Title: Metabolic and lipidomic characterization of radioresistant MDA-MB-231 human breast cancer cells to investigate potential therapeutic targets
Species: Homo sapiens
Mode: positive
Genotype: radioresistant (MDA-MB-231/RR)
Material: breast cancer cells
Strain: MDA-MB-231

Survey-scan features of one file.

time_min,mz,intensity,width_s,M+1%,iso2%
1.25,809.0,2.4e4,9,81,-
1.25,832.1,2.3e4,4,-,-
1.25,834.2,2.3e4,6,-,-
1.25,1008.7,2.2e4,2,-,-
1.25,586.1,2.1e4,5,-,-
1.25,836.6,2.0e4,8,-,-
1.25,826.0,1.9e4,10,-,-
1.25,831.4,1.9e4,4,-,-
1.25,626.8,1.8e4,5,-,-
1.25,840.4,1.7e4,6,-,-
1.25,1054.1,1.7e4,4,-,-
1.25,772.7,1.7e4,8,-,-
1.25,798.0,1.6e4,5,-,-
1.25,1019.3,1.6e4,4,66,-
1.27,763.8,2.8e4,7,-,-
1.27,808.1,2.1e4,4,-,-
1.27,819.7,3.6e4,5,-,-
1.27,609.0,2.9e4,5,-,-
1.27,800.3,2.8e4,2,-,-
1.27,732.8,2.6e4,1,-,-
1.27,817.0,2.2e4,3,-,-
1.27,1043.3,1.9e4,4,-,-
1.27,631.8,1.8e4,7,-,-
1.27,1008.8,1.7e4,1,-,-
1.28,610.9,3.5e4,1,-,-
1.28,823.2,3.2e4,2,67,-
1.28,824.8,3.1e4,7,-,-
1.28,609.3,3.1e4,1,-,-
1.28,616.9,3.0e4,1,41,-
1.28,579.2,3.0e4,2,-,-
1.28,823.5,2.9e4,2,-,-
1.28,824.4,2.8e4,5,-,-
1.28,815.0,2.8e4,5,-,-
1.28,609.9,2.7e4,1,-,-
1.28,617.5,2.6e4,1,-,-
1.28,596.2,2.5e4,5,41,-
1.28,599.2,2.5e4,3,-,-
1.28,774.9,2.4e4,1,72,-
1.28,835.0,2.4e4,3,71,-
1.28,822.2,2.2e4,6,-,-
